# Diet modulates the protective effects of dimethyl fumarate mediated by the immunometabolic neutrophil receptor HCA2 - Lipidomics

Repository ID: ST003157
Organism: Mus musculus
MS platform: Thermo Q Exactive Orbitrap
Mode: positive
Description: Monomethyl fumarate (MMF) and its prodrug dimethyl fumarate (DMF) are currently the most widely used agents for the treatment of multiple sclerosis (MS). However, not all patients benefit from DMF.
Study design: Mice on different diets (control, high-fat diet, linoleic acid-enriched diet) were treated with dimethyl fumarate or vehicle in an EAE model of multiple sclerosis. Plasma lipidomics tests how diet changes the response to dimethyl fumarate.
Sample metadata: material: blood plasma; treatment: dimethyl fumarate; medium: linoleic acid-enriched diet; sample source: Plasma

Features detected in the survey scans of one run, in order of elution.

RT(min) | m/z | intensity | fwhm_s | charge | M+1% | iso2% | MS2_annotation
20.99 | 978.846 | 2.3e7 | 16 | 1 | 67 | - | TG 60:7, C63H108O6 [M+NH4]+
21.03 | 1155.077 | 1.3e8 | 8 | 1 | 81 | 40 |
21.03 | 907.770 | 1.1e8 | 16 | 1 | 65 | 22 |
21.03 | 1723.598 | 7.2e7 | 8 | 1 | 129 | 81 |
21.03 | 1138.051 | 3.3e7 | 11 | 1 | 95 | 47 |
21.03 | 586.555 | 3.1e7 | 8 | 1 | 44 | - |
21.03 | 1729.557 | 1.7e7 | 8 | - | - | - |
21.08 | 876.802 | 5.7e9 | 13 | 1 | 62 | 20 | TG 52:2, C55H102O6 [M+NH4]+
21.08 | 902.816 | 2.1e9 | 16 | 1 | 63 | 21 | TG 54:3, C57H104O6 [M+NH4]+
21.08 | 577.518 | 7.5e8 | 13 | 1 | 38 | 9 | C37H69O4+
21.08 | 603.534 | 5.7e8 | 11 | 1 | 43 | 9 |
21.08 | 881.755 | 2.9e8 | 13 | 1 | 63 | - | C55H102O6 [M+Na]+
21.08 | 1735.568 | 1.3e8 | 16 | - | - | - |
21.08 | 1740.522 | 7.9e7 | 13 | 1 | 127 | - |
21.08 | 1761.583 | 6.0e7 | 13 | - | - | - |
21.08 | 1709.552 | 5.2e7 | 13 | - | - | - |
21.08 | 1766.536 | 4.5e7 | 11 | 1 | 117 | 75 |
21.08 | 1743.533 | 2.6e7 | 16 | 1 | 43 | - |
21.08 | 1573.385 | 2.2e7 | 11 | 1 | 98 | 61 |
21.08 | 860.778 | 1.5e7 | 11 | 1 | 31 | - |
21.08 | 1787.598 | 1.3e7 | 11 | - | - | - |
21.12 | 850.786 | 1.2e9 | 11 | 1 | 59 | 18 |
21.12 | 824.770 | 1.3e8 | 11 | 1 | 60 | 17 |
21.12 | 551.503 | 8.2e7 | 11 | 1 | 43 | 8 |
21.12 | 855.741 | 5.7e7 | 11 | 1 | 56 | 22 |
21.12 | 1715.511 | 3.8e7 | 11 | - | - | - |
21.16 | 928.831 | 3.5e8 | 11 | 1 | 68 | - | TG 56:4, C59H106O6 [M+NH4]+
21.16 | 664.602 | 1.4e8 | 8 | 1 | 49 | 11 |
21.16 | 954.847 | 9.2e7 | 14 | 1 | 61 | - | TG 58:5, C61H108O6 [M+NH4]+
21.16 | 1311.171 | 6.3e7 | 13 | - | - | - |
21.16 | 917.832 | 2.4e7 | 16 | 1 | 44 | - |
21.16 | 669.557 | 2.0e7 | 8 | - | - | - |
21.16 | 934.789 | 1.8e7 | 11 | - | - | - |
21.16 | 1259.137 | 1.6e7 | 8 | 1 | 96 | 48 |
21.16 | 629.550 | 1.4e7 | 13 | 1 | 37 | - |
21.21 | 890.816 | 6.8e7 | 13 | 1 | 61 | 18 |
21.21 | 916.831 | 2.2e7 | 16 | - | - | - | TG 55:3, C58H106O6 [M+NH4]+
21.25 | 690.618 | 2.8e9 | 13 | 1 | 51 | 14 | CE 20:4, C47H76O2 [M+NH4]+
21.25 | 369.351 | 2.2e9 | 13 | - | - | - |
21.25 | 1363.204 | 2.0e9 | 10 | 1 | 104 | 54 |
